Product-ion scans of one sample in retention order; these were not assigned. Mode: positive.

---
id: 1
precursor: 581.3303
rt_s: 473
moz: [87.0449, 128.9557, 180.0616, 184.8752, 198.0869, 217.2037, 218.9199, 222.1314, 244.9271, 253.8824, 254.8762, 265.1367, 305.1771, 343.2614, 379.9071, 463.8572, 468.8882, 479.2606, 480.2607, 482.3763, 535.8471, 539.3139, 567.4566, 574.5114, 578.8910, 579.3503, 579.4664, 581.3301]
relInt: [9, 9, 11, 11, 13, 9, 13, 11, 9, 10, 16, 10, 19, 9, 14, 10, 9, 21, 16, 16, 9, 9, 11, 17, 10, 20, 9, 100]

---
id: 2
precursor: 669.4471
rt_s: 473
moz: [99.0816, 175.1367, 197.1133, 215.1463, 233.1754, 243.1238, 244.1686, 249.0654, 311.2914, 325.1913, 325.2788, 365.1323, 389.2573, 407.2087, 429.2939, 431.2841, 485.7391, 505.3360, 539.6581, 577.4330, 617.3139, 621.2026, 662.5738, 666.4062, 666.4820, 667.4072, 667.4916, 669.4469]
relInt: [10, 7, 5, 8, 6, 5, 6, 5, 7, 12, 7, 14, 7, 13, 8, 5, 5, 5, 6, 5, 5, 5, 6, 7, 5, 14, 11, 100]

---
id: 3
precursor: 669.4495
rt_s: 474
moz: [81.0307, 115.0747, 117.0898, 158.9606, 175.1329, 177.1189, 186.1216, 215.1475, 226.9477, 244.1712, 253.1697, 273.1885, 302.2149, 325.1989, 331.2265, 365.1234, 389.2719, 407.1920, 563.3890, 617.2949, 619.4067, 652.4821, 666.4907, 666.9763, 667.4150, 667.4499, 667.4783, 669.4510]
relInt: [3, 2, 9, 3, 7, 3, 4, 4, 2, 4, 3, 4, 6, 3, 4, 4, 3, 7, 4, 4, 3, 2, 2, 6, 6, 5, 6, 100]

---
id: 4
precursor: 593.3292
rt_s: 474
moz: [125.0994, 133.1010, 206.0631, 226.9529, 233.0757, 252.1665, 277.2173, 283.1859, 291.2442, 310.3148, 335.2341, 345.2428, 417.4096, 452.2811, 465.3820, 509.1349, 537.2701, 538.2663, 551.3685, 567.3743, 573.3854, 589.8998, 590.4014, 590.8983, 591.3316, 591.3938, 591.4249, 593.3376]
relInt: [4, 7, 5, 5, 9, 4, 4, 6, 7, 5, 5, 6, 6, 5, 4, 5, 13, 7, 14, 5, 5, 9, 13, 12, 8, 13, 21, 100]

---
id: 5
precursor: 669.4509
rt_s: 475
moz: [87.0471, 115.0741, 118.0946, 140.0647, 175.1270, 185.1157, 186.1236, 214.1462, 215.1427, 243.1307, 244.1654, 251.1884, 276.2381, 278.9951, 282.1940, 345.1633, 365.1437, 389.2576, 407.2060, 505.3376, 561.3767, 633.9496, 666.9443, 667.4090, 667.4755, 667.5132, 667.8902, 669.4456]
relInt: [3, 5, 3, 3, 3, 4, 3, 3, 5, 3, 4, 3, 3, 7, 3, 3, 6, 5, 9, 5, 3, 3, 3, 4, 6, 9, 3, 100]

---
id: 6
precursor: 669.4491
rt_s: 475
moz: [81.0278, 101.0963, 117.0949, 185.1132, 186.1207, 214.1403, 215.1378, 235.1654, 243.1606, 325.1987, 326.2009, 351.2512, 365.1340, 371.2354, 505.3312, 658.4727, 660.4553, 666.4288, 666.4556, 666.5250, 666.9672, 667.0974, 667.3677, 667.4196, 667.4605, 667.4915, 667.9026, 669.4489]
relInt: [2, 2, 3, 4, 2, 3, 2, 2, 2, 4, 3, 2, 5, 2, 3, 3, 3, 4, 4, 2, 4, 3, 3, 4, 4, 4, 3, 100]

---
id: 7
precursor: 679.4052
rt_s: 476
moz: [90.9782, 119.0860, 123.1141, 158.9623, 200.9549, 201.0385, 226.9576, 233.1747, 271.0970, 278.8977, 285.1499, 337.1060, 338.1011, 340.1019, 365.1338, 366.1350, 397.2147, 489.3533, 497.8089, 540.8862, 549.3227, 608.8680, 623.3475, 626.3425, 677.3930, 677.4307, 677.4843, 679.4099]
relInt: [4, 4, 4, 4, 5, 4, 5, 10, 4, 5, 4, 31, 4, 4, 87, 9, 4, 4, 4, 4, 4, 4, 7, 4, 4, 13, 9, 100]

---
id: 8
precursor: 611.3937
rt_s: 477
moz: [81.0331, 87.0427, 117.0911, 139.1115, 149.0980, 200.9552, 263.0544, 294.9411, 318.1751, 345.7295, 367.2563, 375.1879, 425.3366, 469.3410, 517.2897, 588.3459, 588.3948, 588.8916, 593.3660, 608.0179, 608.3488, 608.4099, 608.4535, 608.8713, 608.9071, 609.3234, 609.4473, 611.3870]
relInt: [5, 12, 5, 5, 4, 11, 4, 5, 5, 4, 4, 6, 6, 5, 5, 4, 5, 11, 4, 4, 4, 5, 6, 7, 7, 8, 9, 100]

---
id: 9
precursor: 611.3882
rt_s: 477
moz: [87.0444, 90.9763, 99.0785, 167.0678, 187.1483, 200.1214, 213.1043, 215.1122, 229.1384, 240.2011, 268.1581, 337.0995, 338.1164, 341.2101, 345.2361, 425.3295, 435.8597, 534.0385, 588.3898, 588.8896, 608.3786, 608.9088, 609.0521, 609.3380, 609.3863, 609.4279, 609.4498, 611.3921]
relInt: [9, 6, 5, 3, 3, 5, 3, 3, 6, 3, 3, 3, 3, 4, 3, 8, 3, 4, 5, 4, 6, 9, 4, 4, 6, 4, 4, 100]

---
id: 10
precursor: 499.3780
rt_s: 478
moz: [90.9788, 93.0336, 151.1044, 177.0895, 183.1060, 193.1197, 209.1103, 217.1248, 219.0109, 219.1338, 226.9510, 251.1583, 299.1596, 311.3103, 327.2632, 360.1516, 361.1895, 362.9354, 379.3005, 459.3262, 460.3225, 480.2862, 483.3692, 496.3630, 497.2493, 497.3628, 497.7422, 499.3734]
relInt: [3, 2, 2, 3, 2, 4, 2, 3, 2, 2, 10, 2, 2, 2, 2, 2, 3, 2, 2, 24, 6, 2, 2, 2, 2, 11, 2, 100]

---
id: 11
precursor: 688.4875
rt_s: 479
moz: [117.0912, 157.1052, 175.1326, 186.1241, 215.1429, 215.1721, 226.9512, 233.1788, 234.1796, 235.1682, 244.1719, 271.1494, 321.1303, 323.2375, 389.2423, 447.2939, 479.2711, 481.2800, 489.3143, 498.2752, 531.3764, 563.3764, 644.4400, 655.9380, 685.4425, 685.4884, 685.9581, 688.4831]
relInt: [100, 18, 23, 43, 65, 20, 19, 42, 18, 23, 28, 20, 20, 18, 20, 34, 43, 20, 21, 19, 18, 19, 22, 54, 18, 18, 32, 54]

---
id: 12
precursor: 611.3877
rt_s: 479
moz: [81.0294, 87.0432, 142.9507, 151.1158, 155.0683, 184.8880, 200.1202, 201.1620, 223.1555, 233.8521, 265.1469, 266.9914, 311.1789, 325.1872, 336.9328, 500.7089, 588.3707, 588.8890, 589.8717, 592.3761, 608.0362, 608.0834, 608.3674, 608.7157, 608.9223, 609.3786, 609.4218, 611.3876]
relInt: [2, 9, 2, 2, 2, 4, 5, 2, 2, 2, 2, 3, 2, 3, 2, 3, 2, 4, 2, 2, 5, 3, 6, 8, 2, 3, 9, 100]

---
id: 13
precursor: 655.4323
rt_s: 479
moz: [87.0447, 90.9772, 101.0973, 157.0909, 226.9528, 229.1434, 239.2327, 240.1661, 337.1054, 338.1093, 339.1187, 383.1999, 585.4100, 586.0737, 586.4153, 603.4180, 607.3912, 623.5480, 632.9492, 637.8342, 644.4362, 651.9030, 652.0715, 652.2786, 652.3986, 652.9702, 653.4463, 655.4336]
relInt: [7, 5, 3, 3, 5, 5, 3, 4, 26, 21, 7, 4, 26, 3, 21, 3, 5, 3, 3, 3, 4, 4, 7, 4, 4, 5, 8, 100]

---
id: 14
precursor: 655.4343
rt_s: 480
moz: [87.0433, 90.9761, 182.0916, 186.1244, 195.0664, 214.1445, 226.9542, 229.1501, 305.1563, 331.2094, 337.1047, 338.1096, 389.2471, 445.2676, 469.2993, 531.3224, 585.4106, 586.4009, 607.3829, 608.4056, 626.3530, 632.4103, 652.0699, 652.4413, 652.9648, 653.4026, 653.4591, 655.4344]
relInt: [9, 3, 3, 3, 3, 4, 5, 3, 4, 3, 15, 12, 3, 3, 3, 3, 30, 7, 5, 5, 4, 4, 3, 4, 4, 4, 7, 100]

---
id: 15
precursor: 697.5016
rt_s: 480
moz: [81.0323, 99.0804, 117.0915, 175.1374, 186.1257, 215.1484, 226.9489, 235.1596, 244.1698, 255.1593, 273.1908, 302.2060, 313.2008, 331.7260, 337.1043, 389.2469, 447.2999, 464.3737, 503.3101, 505.2979, 534.3743, 585.4205, 658.4739, 688.9832, 691.6711, 695.4888, 697.5070]
relInt: [47, 31, 51, 42, 64, 52, 50, 28, 80, 28, 64, 39, 50, 29, 90, 53, 42, 34, 46, 34, 31, 34, 27, 34, 27, 33, 100]

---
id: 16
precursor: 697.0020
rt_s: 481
moz: [81.0309, 117.0886, 156.9841, 157.1194, 215.1430, 244.1667, 273.1841, 302.2113, 331.2281, 349.2672, 390.2989, 447.2844, 487.3289, 505.3433, 563.3743, 564.3865, 585.4233, 621.4219, 657.3084, 661.5359, 680.4797, 682.3802, 688.9835, 695.3882, 695.4537, 696.9978]
relInt: [44, 74, 29, 44, 69, 86, 56, 38, 66, 32, 29, 41, 66, 67, 29, 32, 36, 54, 36, 31, 34, 36, 41, 35, 30, 100]

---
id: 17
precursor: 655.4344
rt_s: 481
moz: [90.9769, 99.0826, 115.0730, 118.0969, 215.1485, 313.1955, 337.1023, 338.1106, 429.2994, 447.3004, 469.1770, 505.3338, 521.1357, 575.8802, 585.3749, 585.4175, 586.4164, 587.4276, 591.3911, 607.3911, 621.3289, 633.4176, 652.4221, 652.8590, 652.9518, 653.4026, 653.4666, 655.4349]
relInt: [7, 3, 3, 3, 2, 4, 17, 17, 3, 4, 3, 3, 3, 2, 3, 23, 8, 3, 3, 4, 3, 3, 8, 3, 7, 5, 7, 100]

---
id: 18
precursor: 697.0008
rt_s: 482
moz: [81.0308, 99.0827, 115.0742, 117.0920, 159.1346, 175.1296, 186.1242, 215.1460, 233.1765, 244.1642, 255.1560, 273.1850, 313.2018, 331.2355, 337.1115, 372.2425, 389.2579, 447.2972, 448.2938, 505.3357, 619.4036, 621.4128, 654.9334, 688.4897, 688.9932, 697.0091]
relInt: [49, 34, 28, 42, 26, 61, 82, 49, 39, 38, 26, 63, 43, 50, 70, 35, 61, 37, 34, 25, 32, 42, 36, 85, 68, 100]

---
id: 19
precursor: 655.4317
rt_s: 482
moz: [87.0435, 164.9359, 177.1188, 206.1418, 223.0575, 226.9573, 243.1302, 251.1601, 261.1714, 337.1082, 338.1076, 447.2885, 489.3167, 584.9412, 585.4128, 586.4156, 602.3262, 607.4057, 632.9321, 637.4753, 652.0793, 652.3969, 652.4565, 652.5137, 652.9556, 653.3834, 653.4532, 655.4337]
relInt: [12, 4, 3, 4, 3, 6, 5, 3, 3, 20, 24, 5, 5, 3, 13, 4, 3, 4, 7, 3, 9, 3, 4, 7, 5, 4, 9, 100]

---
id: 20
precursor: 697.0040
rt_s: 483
moz: [117.0919, 185.1154, 186.1245, 215.1497, 233.1762, 244.1607, 273.1920, 311.2993, 331.2228, 337.1032, 361.2473, 389.2533, 418.2900, 447.2968, 503.3206, 505.3425, 506.3444, 531.4823, 561.3661, 621.4133, 662.5895, 688.9978, 689.7401, 693.4741, 694.9542, 695.4783, 696.9947]
relInt: [54, 21, 29, 13, 13, 21, 23, 36, 30, 26, 13, 15, 16, 52, 21, 29, 15, 20, 22, 23, 16, 17, 18, 28, 13, 18, 100]

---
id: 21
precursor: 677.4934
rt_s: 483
moz: [89.0627, 108.0856, 115.0793, 117.0882, 137.1044, 146.1220, 166.1279, 175.1327, 195.1465, 200.9543, 226.9556, 233.1770, 265.0093, 271.1943, 285.1194, 291.1527, 291.2144, 302.7074, 320.8560, 322.1899, 329.7491, 337.1042, 338.1100, 365.1359, 366.1406, 611.3792, 675.4352, 675.7568]
relInt: [7, 7, 6, 19, 13, 7, 8, 39, 6, 13, 10, 10, 6, 7, 6, 7, 10, 5, 6, 7, 5, 34, 9, 100, 24, 7, 18, 10]

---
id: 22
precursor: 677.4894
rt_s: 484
moz: [99.0792, 108.0852, 115.0629, 117.0944, 137.1079, 153.0948, 175.1324, 226.9500, 233.1808, 307.0347, 320.2379, 337.1054, 338.1098, 365.1353, 366.1411, 367.1462, 387.2524, 425.3150, 477.3577, 499.3403, 500.8399, 542.3635, 561.3793, 631.3964, 652.4050, 675.3872, 675.4495, 675.5590]
relInt: [6, 4, 5, 7, 12, 5, 7, 10, 6, 6, 6, 53, 13, 100, 12, 7, 5, 5, 5, 5, 5, 5, 5, 5, 9, 10, 28, 5]

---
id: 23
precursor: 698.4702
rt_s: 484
moz: [101.0937, 115.0735, 117.0931, 184.8928, 186.1249, 214.1521, 215.1447, 243.1563, 244.1689, 273.1922, 302.2093, 331.2245, 337.1068, 360.2549, 389.2488, 430.9118, 447.2870, 503.3136, 505.3406, 563.3929, 621.4380, 688.4965, 688.9904, 695.4057, 695.4836, 695.9946, 696.4728, 698.4690]
relInt: [3, 5, 9, 3, 4, 3, 4, 3, 4, 3, 3, 3, 3, 2, 6, 2, 4, 2, 5, 2, 2, 3, 3, 3, 5, 7, 5, 100]

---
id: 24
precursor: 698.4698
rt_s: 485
moz: [81.0302, 101.0937, 117.0893, 185.1187, 215.1488, 233.1759, 244.1653, 247.0629, 273.1973, 302.2151, 322.8791, 330.2217, 331.2122, 401.2315, 503.3304, 505.3347, 561.3765, 662.4449, 680.4703, 680.7130, 695.4742, 695.8542, 695.9892, 696.3281, 696.3765, 696.4664, 696.9526, 698.4716]
relInt: [2, 2, 4, 3, 2, 2, 2, 2, 2, 2, 2, 2, 4, 2, 2, 4, 2, 3, 3, 2, 8, 3, 4, 2, 2, 4, 2, 100]

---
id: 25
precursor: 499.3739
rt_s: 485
moz: [102.0645, 121.0639, 158.9634, 184.8748, 193.1246, 206.1245, 219.1262, 226.9531, 228.9594, 248.1619, 251.1698, 280.8785, 283.1753, 296.8766, 315.2894, 345.9530, 346.7913, 362.9191, 365.1203, 445.3636, 452.9150, 455.3257, 456.8262, 479.3645, 489.9344, 496.5629, 497.3837, 499.3750]
relInt: [5, 5, 19, 5, 5, 6, 7, 37, 6, 6, 5, 5, 5, 4, 6, 5, 5, 8, 6, 6, 6, 5, 6, 5, 6, 5, 10, 100]

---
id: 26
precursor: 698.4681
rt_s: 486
moz: [115.0764, 117.0920, 175.1355, 186.1237, 209.0161, 226.9503, 227.0733, 227.1266, 243.1674, 244.1682, 267.1131, 301.7013, 360.2426, 361.2400, 445.2862, 503.3383, 574.5730, 682.4805, 688.4869, 692.7903, 694.4559, 695.1000, 695.4061, 695.4712, 695.9872, 696.4893, 696.9122, 698.4715]
relInt: [4, 2, 2, 2, 2, 4, 2, 2, 2, 2, 2, 2, 2, 2, 2, 2, 2, 2, 2, 2, 3, 2, 2, 8, 2, 6, 2, 100]

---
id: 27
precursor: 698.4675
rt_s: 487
moz: [99.0795, 111.1180, 117.0870, 156.0467, 184.0686, 185.1089, 190.0923, 214.1433, 227.1302, 272.1808, 347.7566, 357.2741, 360.7544, 362.9177, 387.2314, 400.3614, 469.2640, 506.3407, 561.3535, 649.4364, 694.4479, 695.4173, 695.4755, 696.4040, 696.4799, 698.4714]
relInt: [1, 2, 2, 1, 2, 1, 2, 2, 2, 2, 2, 2, 2, 1, 2, 2, 1, 2, 2, 2, 3, 3, 4, 2, 3, 100]

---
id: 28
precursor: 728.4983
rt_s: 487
moz: [97.1016, 117.0905, 175.1337, 184.8878, 233.1708, 237.1118, 353.1934, 365.1331, 559.3423, 605.9774, 640.5388, 642.3920, 652.5665, 702.8612, 717.5005, 718.5148, 722.8777, 724.4683, 724.6070, 724.9686, 725.0875, 725.4931, 725.6146, 725.9603, 726.0295, 726.4902, 726.6187, 728.4973]
relInt: [3, 3, 5, 4, 3, 4, 3, 5, 3, 3, 4, 3, 3, 3, 5, 4, 3, 6, 21, 14, 3, 13, 9, 6, 4, 10, 5, 100]

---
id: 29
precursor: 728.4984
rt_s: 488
moz: [117.0921, 135.1028, 175.1333, 186.1285, 215.1543, 233.1710, 291.2174, 302.2069, 331.2274, 346.8244, 365.1303, 389.2520, 533.3945, 698.4525, 718.5057, 719.0240, 724.4727, 724.6083, 724.9014, 724.9628, 725.4498, 725.4897, 725.6107, 725.8282, 726.0048, 726.5168, 726.6113, 728.4969]
relInt: [2, 1, 2, 1, 2, 2, 1, 2, 2, 1, 1, 1, 2, 2, 2, 2, 3, 9, 1, 2, 2, 5, 8, 2, 4, 4, 2, 100]

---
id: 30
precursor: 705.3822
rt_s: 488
moz: [101.0861, 117.0892, 175.1367, 226.9528, 291.2104, 313.2728, 361.1621, 365.1303, 375.1771, 384.3417, 391.1404, 401.3483, 430.9149, 447.1984, 449.3446, 476.2324, 630.4997, 666.6016, 683.6074, 684.5457, 701.5350, 702.4457, 702.4752, 702.6230, 702.9602, 703.4498, 703.5352, 705.3862]
relInt: [8, 18, 10, 10, 9, 10, 7, 43, 7, 7, 8, 23, 8, 15, 8, 8, 8, 17, 17, 9, 10, 18, 17, 8, 25, 35, 24, 100]

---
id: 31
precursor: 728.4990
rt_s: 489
moz: [81.0329, 101.0962, 117.0890, 175.1331, 186.1170, 215.1438, 233.1717, 244.1670, 252.8774, 253.8444, 273.1780, 564.3852, 603.4055, 661.4710, 679.4645, 683.3906, 724.4973, 724.6056, 724.9661, 725.4711, 725.6084, 725.8236, 725.9661, 726.0266, 726.4606, 726.5239, 726.5920, 728.4996]
relInt: [1, 1, 2, 2, 1, 3, 1, 1, 1, 1, 1, 1, 1, 1, 1, 1, 2, 5, 4, 4, 3, 1, 1, 6, 1, 8, 2, 100]

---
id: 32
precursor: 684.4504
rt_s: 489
moz: [87.0436, 137.0583, 159.1171, 177.0934, 217.1864, 229.1432, 244.1470, 312.2939, 329.1985, 367.1430, 387.2263, 423.1335, 441.1810, 457.2787, 575.3698, 621.4105, 642.0335, 661.4445, 662.4925, 676.3774, 679.4416, 680.9487, 681.3913, 681.4713, 681.7927, 681.9405, 682.4959, 684.4540]
relInt: [5, 4, 3, 4, 3, 3, 3, 4, 4, 6, 4, 8, 3, 4, 5, 4, 4, 11, 3, 3, 4, 4, 8, 8, 4, 7, 9, 100]

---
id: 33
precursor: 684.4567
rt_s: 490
moz: [81.0318, 87.0443, 99.0798, 117.0936, 226.9526, 258.1621, 261.1034, 262.1151, 338.1228, 339.1124, 365.1528, 366.1393, 429.2727, 445.2228, 448.1581, 455.3251, 505.3682, 620.4193, 661.4506, 679.4504, 681.4405, 681.4937, 681.9694, 682.0800, 682.4734, 682.5976, 682.9541, 684.4539]
relInt: [5, 4, 2, 3, 4, 3, 3, 2, 2, 3, 2, 2, 2, 2, 3, 2, 2, 3, 5, 4, 2, 3, 8, 2, 3, 2, 2, 100]

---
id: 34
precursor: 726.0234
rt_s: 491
moz: [117.0924, 175.1331, 186.1234, 215.1461, 233.1804, 244.1699, 273.1869, 293.1927, 302.2052, 331.2106, 415.1838, 447.2934, 505.3330, 593.3397, 611.5301, 621.3201, 679.4714, 717.5137, 717.9973, 718.5086, 719.0095, 723.3969, 723.4885, 723.5969, 724.4022, 724.4691, 726.0256]
relInt: [37, 31, 18, 16, 17, 44, 13, 12, 16, 22, 12, 14, 18, 14, 12, 16, 36, 18, 13, 17, 13, 65, 31, 62, 30, 100, 64]

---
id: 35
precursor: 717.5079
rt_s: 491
moz: [81.0293, 87.0459, 99.0817, 101.0942, 117.0913, 157.1064, 175.1305, 186.1228, 215.1452, 233.1774, 244.1643, 264.1863, 270.7092, 273.1846, 293.2091, 302.2084, 302.7050, 331.2278, 331.7390, 389.2497, 447.2917, 487.3379, 505.3434, 536.4789, 563.3718, 621.4204, 623.3871, 679.4603]
relInt: [30, 16, 45, 18, 71, 18, 57, 65, 100, 31, 25, 19, 19, 50, 19, 42, 25, 17, 16, 41, 49, 15, 40, 19, 20, 58, 15, 27]

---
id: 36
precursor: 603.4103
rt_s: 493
moz: [81.0311, 86.1032, 87.0483, 99.0821, 128.9526, 177.1146, 199.0951, 206.8930, 213.1439, 226.9510, 243.1490, 244.9246, 253.0115, 254.0016, 318.2115, 329.2456, 361.2321, 362.9055, 365.1284, 396.9437, 402.9706, 415.3204, 445.3378, 554.9729, 586.8529, 601.4234, 601.4561, 603.4048]
relInt: [6, 5, 8, 11, 6, 6, 6, 6, 8, 9, 8, 6, 10, 8, 8, 7, 6, 7, 7, 6, 6, 6, 8, 7, 9, 20, 16, 100]

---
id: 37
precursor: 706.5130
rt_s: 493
moz: [117.0899, 157.1048, 175.1330, 226.9529, 233.1517, 233.1751, 291.7205, 362.9297, 365.1351, 366.1324, 367.1313, 430.9125, 449.2143, 498.8998, 505.2711, 577.2812, 595.2834, 651.3347, 652.3377, 702.4449, 702.9500, 703.4544, 703.5293, 703.6396, 703.9321, 703.9871, 704.5388, 704.6365]
relInt: [45, 14, 32, 33, 16, 26, 13, 23, 84, 21, 14, 17, 14, 14, 13, 14, 22, 58, 22, 14, 75, 100, 39, 68, 23, 23, 52, 30]

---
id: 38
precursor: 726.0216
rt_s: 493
moz: [99.0816, 117.0916, 175.1309, 184.8895, 215.1416, 233.1764, 244.1649, 255.1590, 273.1867, 302.2054, 313.1990, 389.2554, 447.2902, 505.3357, 561.3646, 619.3969, 621.4304, 679.4579, 717.5142, 722.3906, 722.4989, 722.5901, 723.3958, 723.5056, 723.5999, 724.3929, 724.4640, 726.0219]
relInt: [30, 27, 27, 14, 20, 18, 26, 13, 14, 19, 17, 39, 19, 14, 17, 14, 12, 22, 13, 13, 23, 61, 100, 23, 40, 37, 77, 74]

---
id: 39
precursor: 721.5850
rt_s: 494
moz: [99.0807, 117.0897, 175.1347, 186.1237, 204.1590, 209.0031, 215.1452, 233.1714, 360.2437, 389.2520, 390.2557, 447.2902, 448.2987, 449.3141, 505.3339, 506.3404, 611.2591, 621.3340, 621.4207, 622.4207, 651.4037, 667.3195, 679.4616, 718.4816, 718.5233, 719.4537, 719.4988, 721.5856]
relInt: [23, 27, 27, 16, 9, 9, 24, 12, 9, 29, 9, 36, 10, 10, 13, 12, 9, 10, 12, 16, 9, 10, 15, 10, 10, 10, 17, 100]

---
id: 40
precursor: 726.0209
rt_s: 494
moz: [117.0919, 175.1368, 184.8883, 186.1259, 244.1691, 273.1844, 291.2126, 302.2079, 302.7165, 329.1878, 371.2423, 389.2543, 505.3447, 563.3749, 599.4310, 600.4310, 603.3950, 667.3254, 668.3384, 717.5002, 718.0294, 722.5991, 723.3905, 723.4996, 723.5956, 724.3995, 724.4693, 726.0214]
relInt: [32, 9, 11, 19, 11, 14, 15, 9, 10, 9, 9, 15, 12, 14, 15, 12, 10, 11, 12, 11, 18, 22, 100, 17, 30, 47, 88, 38]

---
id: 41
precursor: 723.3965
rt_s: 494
moz: [81.0324, 117.0909, 186.1221, 233.1766, 244.1675, 282.1866, 331.2181, 331.7406, 337.1059, 387.2341, 389.2516, 447.2988, 485.3247, 505.3359, 599.4220, 621.4304, 668.3353, 679.4851, 717.5101, 719.4274, 720.4600, 720.9349, 721.3788, 721.4530, 721.4990, 721.5817, 723.3964]
relInt: [11, 16, 11, 21, 36, 10, 16, 13, 14, 11, 16, 28, 10, 11, 27, 13, 13, 13, 13, 17, 15, 21, 20, 10, 20, 72, 100]

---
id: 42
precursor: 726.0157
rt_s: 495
moz: [99.0785, 117.0878, 215.1454, 233.1784, 244.1641, 273.1836, 302.2074, 329.1910, 331.2271, 371.2339, 447.2924, 505.3268, 563.3644, 599.4281, 600.4368, 621.4290, 667.3229, 671.3549, 679.4555, 718.5055, 722.5041, 722.5933, 722.9835, 723.3937, 723.5591, 724.3979, 724.4691, 726.0209]
relInt: [9, 19, 8, 10, 20, 11, 15, 9, 11, 10, 16, 15, 14, 43, 11, 16, 9, 9, 16, 9, 17, 12, 8, 90, 10, 47, 100, 34]

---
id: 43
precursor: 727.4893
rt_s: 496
moz: [81.0320, 101.0963, 115.0748, 117.0921, 186.1185, 215.1427, 233.1679, 244.1544, 273.1844, 291.2164, 329.1901, 389.2526, 418.2834, 447.2923, 505.3283, 561.3508, 599.4296, 600.4139, 679.4614, 717.5054, 724.3966, 724.4713, 724.5530, 724.9745, 725.3978, 725.4767, 725.8312, 727.4923]
relInt: [3, 3, 4, 5, 3, 4, 3, 3, 3, 2, 2, 3, 3, 3, 3, 2, 9, 3, 4, 3, 7, 14, 2, 13, 2, 10, 4, 100]

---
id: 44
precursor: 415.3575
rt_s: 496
moz: [81.0719, 137.1307, 145.0933, 147.0769, 149.1317, 157.0957, 159.0929, 159.1184, 161.1323, 163.1451, 165.1631, 167.0893, 173.1360, 175.1063, 183.1144, 204.9069, 208.9593, 227.1114, 327.2083, 345.1953, 356.3091, 379.3277, 380.3502, 398.3533, 413.1433, 413.2816, 413.3211, 415.3599]
relInt: [8, 8, 9, 6, 7, 8, 7, 7, 18, 6, 7, 6, 10, 14, 6, 8, 9, 11, 9, 7, 8, 17, 12, 6, 6, 19, 12, 100]

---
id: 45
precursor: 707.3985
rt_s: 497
moz: [101.0691, 117.0885, 137.1056, 175.1339, 186.1239, 233.1757, 292.2352, 365.1378, 366.1415, 521.2007, 577.2743, 578.2659, 600.4254, 633.3225, 634.3347, 651.3328, 652.3381, 653.3422, 669.9171, 703.4581, 703.6172, 703.9646, 704.4839, 704.9585, 705.4127, 705.4573, 705.5231, 707.3965]
relInt: [1, 5, 2, 2, 1, 2, 2, 8, 2, 3, 2, 2, 2, 1, 2, 8, 4, 2, 2, 3, 2, 3, 2, 2, 2, 4, 2, 100]

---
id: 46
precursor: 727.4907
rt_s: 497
moz: [117.0882, 157.1028, 175.1330, 186.1270, 273.1765, 291.2105, 331.2308, 360.2596, 387.2304, 389.2507, 433.2693, 461.2597, 563.3852, 599.4284, 658.4315, 679.4589, 695.4437, 723.3637, 724.3919, 724.4720, 724.6050, 724.9706, 725.0206, 725.4514, 725.4949, 725.8285, 725.9779, 727.4913]
relInt: [2, 4, 3, 2, 4, 3, 4, 2, 2, 3, 2, 2, 2, 7, 3, 3, 2, 3, 7, 11, 2, 10, 4, 4, 5, 3, 6, 100]

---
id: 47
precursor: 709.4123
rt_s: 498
moz: [117.0948, 288.9423, 337.1079, 365.1353, 366.1404, 369.2555, 393.2911, 413.2777, 505.2793, 519.3697, 523.2202, 551.2896, 577.2615, 597.2800, 635.3350, 651.3373, 653.3564, 654.8537, 691.4872, 705.4885, 705.6831, 705.9423, 706.4673, 706.8006, 706.9626, 707.3995, 707.4623, 709.4119]
relInt: [4, 2, 10, 11, 6, 2, 3, 3, 2, 3, 3, 3, 3, 3, 4, 5, 11, 3, 3, 3, 2, 4, 20, 4, 16, 76, 14, 100]

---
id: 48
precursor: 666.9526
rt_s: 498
moz: [87.0446, 177.1264, 226.9486, 261.1624, 289.0982, 325.1891, 337.1000, 337.2274, 365.1326, 366.1355, 599.2233, 599.4282, 600.4229, 601.4457, 621.4124, 622.4412, 629.4248, 636.4171, 645.8864, 646.4302, 646.8847, 646.9278, 663.3993, 663.4630, 664.4213, 664.4790, 665.3824, 666.9542]
relInt: [20, 6, 10, 7, 6, 7, 9, 6, 7, 8, 6, 100, 22, 8, 18, 6, 9, 10, 6, 7, 6, 6, 14, 10, 8, 7, 10, 24]

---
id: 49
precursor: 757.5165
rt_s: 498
moz: [90.9719, 121.0981, 149.0577, 157.1014, 195.0006, 215.1223, 233.1754, 302.2098, 331.2004, 365.1351, 366.1019, 366.1400, 367.1419, 393.2938, 415.2737, 445.2267, 690.4535, 724.9603, 727.4933, 728.4893, 728.9908, 750.7094, 753.4990, 753.8831, 754.6053, 755.0433, 755.5473, 757.5210]
relInt: [2, 2, 2, 2, 3, 2, 2, 2, 2, 17, 2, 5, 2, 2, 2, 2, 3, 2, 3, 8, 2, 3, 2, 2, 3, 10, 9, 100]

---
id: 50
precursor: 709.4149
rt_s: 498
moz: [101.0958, 200.1177, 233.1975, 251.1274, 337.1029, 338.1018, 339.1068, 365.1370, 521.2012, 523.2231, 551.2883, 561.3676, 579.2780, 580.2831, 600.4326, 651.3246, 653.3513, 654.3512, 690.4630, 703.4825, 705.9595, 706.4727, 706.8261, 706.9812, 707.2667, 707.3959, 707.4754, 709.4159]
relInt: [2, 3, 1, 1, 9, 2, 1, 5, 1, 2, 1, 1, 3, 1, 1, 1, 5, 2, 1, 1, 1, 9, 1, 3, 1, 29, 12, 100]

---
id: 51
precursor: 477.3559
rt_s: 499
moz: [125.0866, 184.8939, 186.9104, 186.9585, 216.9243, 231.1639, 251.2097, 284.8161, 307.1550, 341.0502, 342.1089, 371.2353, 409.3269, 418.2587, 426.3737, 430.9916, 434.9636, 443.3849, 444.3842, 461.3770, 471.0014, 472.9695, 474.3164, 475.2439, 475.2933, 475.3269, 475.3785, 477.3563]
relInt: [2, 2, 2, 2, 2, 3, 2, 2, 2, 2, 2, 2, 2, 2, 2, 3, 2, 2, 2, 3, 2, 2, 3, 2, 7, 7, 2, 100]

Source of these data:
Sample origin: Homo sapiens
Acquired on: maXis
Study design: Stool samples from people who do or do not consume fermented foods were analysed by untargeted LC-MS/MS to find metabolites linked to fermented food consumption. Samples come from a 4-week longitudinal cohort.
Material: feces
Title: Danone fermentation study
Tags: fecal, fermentation, fermented foods
MassIVE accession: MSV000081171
